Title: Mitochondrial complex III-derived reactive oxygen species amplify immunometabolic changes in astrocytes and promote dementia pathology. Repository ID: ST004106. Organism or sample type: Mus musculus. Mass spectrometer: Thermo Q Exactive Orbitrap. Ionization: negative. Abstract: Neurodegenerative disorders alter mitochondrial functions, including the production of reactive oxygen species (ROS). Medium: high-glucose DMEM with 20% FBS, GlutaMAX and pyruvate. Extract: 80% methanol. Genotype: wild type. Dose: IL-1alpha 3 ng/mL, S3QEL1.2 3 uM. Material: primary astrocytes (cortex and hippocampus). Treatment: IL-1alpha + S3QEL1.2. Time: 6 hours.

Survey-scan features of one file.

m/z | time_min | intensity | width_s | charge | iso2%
352.861 | 15.22 | 3.3e4 | 67 | - | -
530.947 | 15.22 | 3.3e4 | 20 | - | -
263.041 | 15.22 | 3.2e4 | 12 | - | -
156.001 | 15.24 | 6.9e4 | 291 | - | -
238.910 | 15.24 | 4.5e4 | 48 | - | -
308.057 | 15.24 | 3.5e4 | 175 | - | -
485.198 | 15.24 | 3.3e4 | 26 | - | -
178.960 | 15.24 | 3.0e4 | 56 | - | -
200.943 | 15.26 | 4.7e4 | 49 | - | -
370.020 | 15.26 | 3.6e4 | 20 | - | -
394.846 | 15.29 | 4.7e4 | 25 | - | -
320.913 | 15.29 | 3.4e4 | 44 | - | -
256.910 | 15.29 | 3.4e4 | 29 | - | -
464.098 | 15.31 | 5.9e4 | 14 | - | -
324.919 | 15.31 | 4.3e4 | 21 | - | -
352.890 | 15.31 | 2.9e4 | 30 | - | -
196.895 | 15.33 | 3.8e5 | 72 | - | -
334.879 | 15.33 | 1.4e5 | 52 | - | -
154.965 | 15.33 | 7.3e4 | 21 | - | -
175.946 | 15.33 | 6.2e4 | 47 | - | -
282.956 | 15.33 | 5.0e4 | 40 | - | -
260.963 | 15.33 | 4.3e4 | 46 | - | -
226.942 | 15.33 | 3.6e4 | 31 | - | -
374.846 | 15.33 | 2.8e4 | 20 | - | -
272.924 | 15.35 | 4.2e4 | 30 | - | -
394.906 | 15.35 | 3.2e4 | 82 | - | -
121.040 | 15.35 | 2.9e4 | 32 | - | -
264.952 | 15.37 | 2.5e5 | 53 | - | -
320.461 | 15.37 | 6.0e4 | 16 | - | -
302.482 | 15.37 | 5.6e4 | 16 | - | -
197.895 | 15.37 | 4.3e4 | 64 | - | -
296.869 | 15.37 | 3.0e4 | 24 | - | -
543.966 | 15.39 | 1.3e5 | 18 | - | -
641.930 | 15.39 | 1.0e5 | 17 | 1 | 18
272.471 | 15.39 | 7.5e4 | 16 | - | -
255.913 | 15.39 | 4.7e4 | 29 | - | -
619.960 | 15.39 | 4.4e4 | 17 | - | -
739.906 | 15.39 | 3.8e4 | 22 | - | -
301.483 | 15.42 | 3.4e5 | 18 | 2 | -
314.880 | 15.42 | 2.4e5 | 30 | - | -
603.974 | 15.42 | 2.1e5 | 19 | 1 | 20
442.017 | 15.42 | 2.0e5 | 18 | 1 | -
236.902 | 15.42 | 1.4e5 | 38 | 1 | -
330.901 | 15.42 | 1.1e5 | 27 | - | -
641.939 | 15.42 | 8.7e4 | 20 | - | -
663.911 | 15.42 | 6.0e4 | 21 | - | -
253.924 | 15.42 | 3.9e4 | 38 | - | -
193.952 | 15.42 | 3.8e4 | 60 | - | -
625.956 | 15.42 | 3.3e4 | 16 | - | -
761.890 | 15.42 | 2.9e4 | 21 | - | -
332.890 | 15.42 | 2.8e4 | 25 | - | -
274.872 | 15.44 | 1.1e5 | 29 | - | -
421.123 | 15.44 | 3.9e4 | 28 | - | -
116.983 | 15.44 | 3.2e4 | 35 | - | -
262.963 | 15.44 | 2.9e4 | 30 | - | -
323.146 | 15.46 | 1.5e5 | 24 | - | -
386.033 | 15.46 | 1.0e5 | 16 | - | -
252.924 | 15.48 | 3.5e5 | 41 | - | -
234.913 | 15.48 | 1.9e5 | 39 | - | -
312.891 | 15.48 | 1.2e5 | 29 | - | -
348.912 | 15.48 | 3.7e4 | 27 | - | -
338.988 | 15.52 | 2.9e5 | 26 | 1 | -
168.991 | 15.52 | 4.1e4 | 14 | - | -
262.039 | 15.55 | 9.4e4 | 17 | - | -
158.910 | 15.55 | 4.1e4 | 27 | - | -
184.061 | 15.57 | 5.1e4 | 221 | - | -
232.902 | 15.59 | 5.0e4 | 80 | - | -
436.965 | 15.59 | 2.9e4 | 18 | - | -
89.026 | 15.59 | 2.9e4 | 17 | - | -
239.871 | 15.63 | 3.9e4 | 18 | - | -
162.041 | 15.63 | 3.8e4 | 64 | - | -
147.030 | 15.65 | 4.2e5 | 19 | 1 | -
434.864 | 15.65 | 1.1e5 | 75 | - | -
240.871 | 15.65 | 8.2e4 | 20 | - | -
234.872 | 15.65 | 4.7e4 | 21 | - | -
504.976 | 15.65 | 3.8e4 | 28 | - | -
238.870 | 15.67 | 6.7e4 | 19 | - | -
159.965 | 15.67 | 4.6e4 | 57 | - | -
156.925 | 15.67 | 3.2e4 | 80 | - | -
242.873 | 15.67 | 3.2e4 | 25 | - | -
160.893 | 15.67 | 3.1e4 | 15 | - | -
319.063 | 15.69 | 3.0e5 | 25 | 1 | 6
385.016 | 15.69 | 1.5e5 | 29 | - | -
347.060 | 15.69 | 1.1e5 | 28 | - | -
237.871 | 15.69 | 6.2e4 | 20 | - | -
266.060 | 15.69 | 4.4e4 | 25 | - | -
236.870 | 15.69 | 3.6e4 | 18 | - | -
363.034 | 15.69 | 3.3e4 | 29 | - | -
159.894 | 15.69 | 3.1e4 | 14 | - | -
170.997 | 15.69 | 3.0e4 | 181 | - | -
243.075 | 15.71 | 2.5e5 | 26 | - | -
145.092 | 15.71 | 1.1e5 | 11 | - | -
145.103 | 15.71 | 6.9e4 | 18 | - | -
433.144 | 15.71 | 5.5e4 | 19 | - | -
134.018 | 15.71 | 2.9e4 | 30 | - | -
154.928 | 15.73 | 9.0e4 | 90 | - | -
175.025 | 15.73 | 7.8e4 | 20 | - | -
363.021 | 15.73 | 5.2e4 | 29 | - | -
281.031 | 15.73 | 4.7e4 | 25 | - | -
162.893 | 15.73 | 4.5e4 | 20 | - | -
459.008 | 15.73 | 2.9e4 | 20 | - | -
185.090 | 15.76 | 8.9e4 | 21 | - | -
241.086 | 15.76 | 7.3e4 | 31 | - | -
482.980 | 15.76 | 3.8e4 | 25 | - | -
458.947 | 15.76 | 3.7e4 | 27 | - | -
373.194 | 15.76 | 2.9e4 | 14 | - | -
411.150 | 15.76 | 2.8e4 | 16 | - | -
289.010 | 15.78 | 2.6e5 | 15 | 2 | -
601.009 | 15.78 | 1.8e5 | 15 | 1 | -
402.995 | 15.78 | 1.4e5 | 15 | - | -
146.095 | 15.78 | 1.3e5 | 20 | - | -
313.186 | 15.78 | 1.0e5 | 24 | - | -
287.110 | 15.78 | 9.4e4 | 26 | - | -
698.986 | 15.78 | 9.2e4 | 15 | - | -
720.968 | 15.78 | 4.5e4 | 16 | - | -
309.104 | 15.78 | 3.5e4 | 25 | - | -
137.987 | 15.78 | 3.4e4 | 87 | - | -
413.138 | 15.78 | 3.1e4 | 14 | - | -
191.032 | 15.78 | 2.8e4 | 14 | - | -
227.101 | 15.80 | 2.1e5 | 28 | - | -
154.062 | 15.80 | 1.0e5 | 63 | - | -
456.847 | 15.80 | 6.2e4 | 69 | - | -
325.065 | 15.80 | 5.5e4 | 30 | - | -
436.840 | 15.80 | 5.3e4 | 29 | - | -
622.991 | 15.80 | 3.9e4 | 16 | - | -
229.080 | 15.80 | 3.4e4 | 19 | - | -
460.998 | 15.80 | 3.4e4 | 25 | - | -
170.046 | 15.82 | 5.7e4 | 264 | - | -
135.031 | 15.82 | 4.2e4 | 16 | - | -
130.023 | 15.82 | 2.8e4 | 25 | - | -
121.041 | 15.84 | 3.0e4 | 32 | - | -
145.087 | 15.84 | 2.8e4 | 129 | - | -
248.023 | 15.86 | 3.9e5 | 21 | 1 | 5
204.033 | 15.86 | 2.1e5 | 23 | - | -
457.020 | 15.86 | 3.6e4 | 21 | - | -
115.921 | 15.86 | 3.2e4 | 16 | - | -
126.056 | 15.88 | 6.6e4 | 35 | - | -
101.036 | 15.88 | 2.9e4 | 159 | - | -
135.031 | 15.90 | 3.2e4 | 5 | - | -
430.873 | 15.92 | 3.3e4 | 76 | - | -
294.029 | 15.92 | 2.8e4 | 14 | - | -
233.030 | 15.99 | 8.8e4 | 14 | - | -
135.031 | 16.03 | 3.1e4 | 9 | - | -
173.094 | 16.05 | 3.5e4 | 21 | - | -
209.934 | 16.07 | 4.7e4 | 66 | - | -
586.994 | 16.07 | 2.9e4 | 38 | - | -
467.034 | 16.09 | 8.5e4 | 35 | - | -
341.191 | 16.09 | 3.9e4 | 23 | - | -
121.041 | 16.11 | 3.3e4 | 25 | - | -
96.973 | 16.11 | 2.8e4 | 13 | - | -
286.912 | 16.13 | 4.8e4 | 62 | - | -
173.096 | 16.16 | 7.7e4 | 13 | - | -
135.031 | 16.16 | 3.7e4 | 8 | - | -
489.019 | 16.18 | 7.1e4 | 38 | - | -
490.992 | 16.18 | 3.0e4 | 32 | - | -
173.045 | 16.18 | 2.9e4 | 57 | - | -
391.040 | 16.20 | 2.1e5 | 37 | - | -
209.081 | 16.20 | 1.4e5 | 28 | - | -
413.022 | 16.20 | 8.2e4 | 39 | - | -
156.912 | 16.20 | 7.6e4 | 10 | - | -
173.110 | 16.20 | 7.2e4 | 24 | - | -
211.078 | 16.20 | 4.5e4 | 23 | - | -
641.146 | 16.20 | 4.3e4 | 23 | - | -
309.037 | 16.20 | 3.7e4 | 33 | - | -
158.910 | 16.20 | 3.6e4 | 42 | - | -
685.110 | 16.20 | 2.8e4 | 23 | - | -
565.152 | 16.22 | 1.0e5 | 23 | - | -
173.112 | 16.22 | 8.7e4 | 25 | - | -
641.287 | 16.22 | 4.0e4 | 13 | - | -
369.197 | 16.24 | 2.7e5 | 19 | 1 | -
445.193 | 16.24 | 2.4e5 | 21 | - | -
174.102 | 16.24 | 1.7e5 | 25 | - | -
543.169 | 16.24 | 1.4e5 | 21 | 1 | -
619.304 | 16.24 | 1.2e5 | 18 | 1 | -
467.175 | 16.24 | 1.2e5 | 23 | - | -
156.078 | 16.24 | 1.0e5 | 27 | - | -
521.327 | 16.24 | 9.5e4 | 16 | - | -
231.063 | 16.24 | 8.2e4 | 29 | - | -
383.192 | 16.24 | 5.7e4 | 19 | - | -
485.026 | 16.24 | 4.6e4 | 29 | - | -
663.127 | 16.24 | 4.0e4 | 23 | - | -
239.140 | 16.24 | 3.8e4 | 248 | - | -
587.134 | 16.24 | 3.7e4 | 21 | - | -
236.100 | 16.24 | 3.3e4 | 23 | - | -
195.086 | 16.24 | 3.3e4 | 28 | - | -
739.263 | 16.24 | 3.1e4 | 14 | - | -
557.304 | 16.26 | 4.9e4 | 14 | - | -
511.000 | 16.26 | 4.7e4 | 41 | - | -
154.947 | 16.26 | 4.0e4 | 70 | - | -
132.030 | 16.28 | 2.2e5 | 21 | - | -
237.124 | 16.28 | 1.1e5 | 133 | - | -
160.061 | 16.28 | 7.5e4 | 14 | - | -
215.033 | 16.28 | 6.9e4 | 45 | - | -
353.071 | 16.28 | 4.0e4 | 35 | - | -
347.216 | 16.30 | 3.1e5 | 19 | 1 | -
369.058 | 16.30 | 1.3e5 | 33 | - | -
451.201 | 16.30 | 5.6e4 | 21 | - | -
446.196 | 16.30 | 3.8e4 | 20 | - | -
337.110 | 16.32 | 8.6e4 | 35 | - | -
489.157 | 16.32 | 6.2e4 | 23 | - | -
173.957 | 16.32 | 4.6e4 | 106 | - | -
487.014 | 16.32 | 4.5e4 | 33 | - | -
121.041 | 16.32 | 3.5e4 | 80 | - | -
375.066 | 16.34 | 1.1e5 | 36 | - | -
173.098 | 16.34 | 7.8e4 | 14 | - | -
233.060 | 16.34 | 3.0e4 | 24 | - | -
315.116 | 16.36 | 5.5e4 | 32 | - | -
489.002 | 16.36 | 4.3e4 | 37 | - | -
135.031 | 16.36 | 3.7e4 | 8 | - | -
174.988 | 16.36 | 3.6e4 | 14 | - | -
258.082 | 16.36 | 3.3e4 | 28 | - | -
232.979 | 16.39 | 7.6e4 | 102 | - | -
272.085 | 16.39 | 4.8e4 | 32 | - | -
210.931 | 16.41 | 1.6e5 | 70 | - | -
235.953 | 16.41 | 1.5e5 | 63 | - | -
313.931 | 16.43 | 2.9e4 | 67 | - | -
208.934 | 16.45 | 4.1e5 | 71 | - | -
277.089 | 16.45 | 2.9e4 | 34 | - | -
135.031 | 16.47 | 4.0e4 | 8 | - | -
397.048 | 16.47 | 2.8e4 | 33 | - | -
187.120 | 16.56 | 1.2e5 | 26 | - | -
330.901 | 16.56 | 8.5e4 | 21 | - | -
312.891 | 16.58 | 7.4e4 | 22 | - | -
252.924 | 16.60 | 3.4e5 | 26 | - | -
314.880 | 16.62 | 4.1e4 | 23 | - | -
348.912 | 16.62 | 3.1e4 | 22 | - | -
304.067 | 16.66 | 4.4e4 | 13 | - | -
286.057 | 16.66 | 3.1e4 | 9 | - | -
412.882 | 16.75 | 4.4e4 | 50 | - | -
412.868 | 16.77 | 5.1e4 | 58 | - | -
114.934 | 16.79 | 1.0e5 | 58 | - | -
118.927 | 16.84 | 6.2e4 | 58 | - | -
537.999 | 16.84 | 3.0e4 | 13 | - | -
240.051 | 16.86 | 1.9e5 | 18 | 1 | -
440.021 | 16.86 | 1.6e5 | 14 | 1 | -
424.035 | 16.86 | 5.3e4 | 16 | - | -
316.889 | 16.86 | 5.3e4 | 58 | - | -
441.984 | 16.86 | 3.4e4 | 16 | - | -
559.980 | 16.86 | 3.1e4 | 14 | - | -
342.044 | 16.88 | 3.3e5 | 16 | 1 | -
419.987 | 16.88 | 1.9e5 | 14 | 1 | -
418.039 | 16.88 | 1.4e5 | 16 | - | -
229.954 | 16.88 | 8.9e4 | 30 | - | -
462.003 | 16.88 | 6.4e4 | 17 | - | -
364.026 | 16.88 | 3.2e4 | 17 | - | -
483.985 | 16.88 | 3.2e4 | 13 | - | -
196.061 | 16.88 | 2.9e4 | 43 | - | -
202.943 | 16.90 | 1.3e5 | 27 | - | -
204.938 | 16.92 | 5.5e4 | 29 | - | -
435.045 | 16.92 | 4.4e4 | 17 | - | -
135.895 | 16.95 | 4.2e4 | 55 | - | -
260.910 | 16.95 | 2.9e4 | 67 | - | -
134.895 | 16.97 | 3.8e5 | 59 | - | -
136.892 | 16.97 | 1.2e5 | 58 | - | -
434.851 | 16.97 | 6.8e4 | 67 | - | -
298.919 | 16.97 | 3.4e4 | 62 | - | -
216.853 | 16.97 | 3.0e4 | 45 | - | -
408.890 | 16.99 | 1.5e5 | 68 | - | -
238.981 | 16.99 | 8.1e4 | 80 | - | -
231.949 | 16.99 | 4.0e4 | 27 | - | -
272.992 | 16.99 | 3.4e4 | 24 | - | -
172.061 | 16.99 | 3.2e4 | 282 | - | -
280.909 | 16.99 | 2.8e4 | 70 | - | -
276.937 | 17.01 | 5.7e4 | 70 | - | -
192.911 | 17.03 | 1.3e5 | 57 | - | -
178.884 | 17.06 | 4.2e4 | 57 | - | -
356.861 | 17.06 | 4.0e4 | 66 | - | -
320.913 | 17.10 | 4.8e4 | 62 | - | -
135.031 | 17.10 | 4.4e4 | 62 | - | -
456.847 | 17.12 | 3.5e4 | 62 | - | -
117.929 | 17.14 | 2.2e5 | 61 | - | -
196.903 | 17.17 | 1.1e5 | 57 | - | -
214.981 | 17.17 | 8.2e4 | 78 | - | -
276.895 | 17.17 | 6.9e4 | 68 | - | -
197.895 | 17.17 | 6.6e4 | 62 | - | -
181.947 | 17.17 | 4.1e4 | 77 | - | -
434.864 | 17.17 | 3.6e4 | 68 | - | -
172.970 | 17.17 | 3.2e4 | 111 | - | -
195.906 | 17.19 | 4.2e5 | 58 | - | -
272.883 | 17.19 | 3.8e5 | 54 | - | -
336.887 | 17.19 | 1.3e5 | 68 | - | -
312.891 | 17.19 | 8.9e4 | 35 | - | -
274.880 | 17.19 | 3.1e4 | 52 | - | -
275.872 | 17.19 | 3.0e4 | 57 | - | -
137.003 | 17.21 | 2.0e5 | 162 | - | -
274.872 | 17.21 | 1.9e5 | 57 | - | -
273.883 | 17.21 | 8.0e4 | 53 | - | -
352.849 | 17.21 | 4.1e4 | 41 | - | -
178.960 | 17.21 | 3.5e4 | 73 | - | -
234.914 | 17.23 | 1.8e5 | 39 | - | -
430.873 | 17.23 | 8.1e4 | 61 | - | -
342.966 | 17.23 | 4.4e4 | 61 | - | -
253.924 | 17.23 | 3.8e4 | 35 | - | -
95.976 | 17.28 | 1.1e5 | 42 | - | -
121.031 | 17.28 | 7.5e4 | 255 | - | -
272.894 | 17.28 | 4.5e4 | 42 | - | -
330.913 | 17.28 | 3.9e4 | 68 | - | -
196.910 | 17.28 | 3.8e4 | 55 | - | -
358.869 | 17.30 | 3.7e4 | 63 | - | -
414.850 | 17.32 | 5.0e4 | 55 | - | -
456.832 | 17.32 | 3.1e4 | 61 | - | -
256.950 | 17.34 | 4.5e4 | 66 | - | -
380.934 | 17.34 | 4.3e4 | 57 | - | -
330.901 | 17.37 | 8.1e4 | 35 | - | -
100.986 | 17.37 | 3.5e4 | 180 | - | -
410.879 | 17.41 | 1.0e5 | 70 | - | -
292.958 | 17.41 | 8.8e4 | 66 | - | -
312.903 | 17.41 | 6.7e4 | 70 | - | -
394.906 | 17.41 | 5.7e4 | 66 | - | -
298.931 | 17.43 | 1.5e5 | 67 | - | -
329.924 | 17.43 | 3.6e4 | 70 | - | -
256.991 | 17.46 | 1.0e5 | 155 | - | -
135.945 | 17.46 | 8.7e4 | 61 | - | -
238.910 | 17.46 | 4.9e4 | 67 | - | -
180.017 | 17.46 | 4.7e4 | 116 | - | -
364.960 | 17.46 | 4.6e4 | 58 | - | -
260.975 | 17.48 | 2.5e5 | 66 | - | -
112.937 | 17.48 | 2.3e5 | 15 | - | -
406.902 | 17.48 | 1.8e5 | 65 | 1 | -
223.020 | 17.48 | 1.1e5 | 63 | - | -
175.946 | 17.48 | 5.8e4 | 70 | - | -
269.941 | 17.48 | 5.3e4 | 39 | - | -
196.976 | 17.48 | 5.1e4 | 12 | - | -
494.866 | 17.48 | 4.1e4 | 49 | - | -
137.940 | 17.48 | 3.7e4 | 37 | - | -
365.031 | 17.48 | 3.5e4 | 52 | - | -
454.844 | 17.48 | 3.5e4 | 61 | - | -
200.955 | 17.48 | 3.4e4 | 65 | - | -
232.924 | 17.48 | 3.3e4 | 39 | - | -
99.006 | 17.50 | 2.7e5 | 181 | - | -
142.020 | 17.50 | 1.1e5 | 254 | - | -
250.948 | 17.50 | 1.0e5 | 70 | - | -
260.963 | 17.50 | 7.6e4 | 66 | - | -
254.883 | 17.50 | 3.2e4 | 37 | - | -
278.932 | 17.50 | 3.1e4 | 65 | - | -
328.925 | 17.52 | 2.3e5 | 65 | - | -
282.957 | 17.52 | 1.4e5 | 61 | - | -
263.035 | 17.52 | 1.0e5 | 147 | - | -
181.009 | 17.52 | 8.7e4 | 63 | - | -
246.981 | 17.52 | 3.6e4 | 41 | - | -
283.028 | 17.54 | 9.6e4 | 67 | - | -
432.862 | 17.54 | 6.2e4 | 63 | - | -
116.972 | 17.54 | 5.6e4 | 72 | - | -
396.853 | 17.54 | 4.0e4 | 65 | - | -
348.912 | 17.54 | 3.7e4 | 37 | - | -
294.905 | 17.54 | 3.0e4 | 66 | - | -
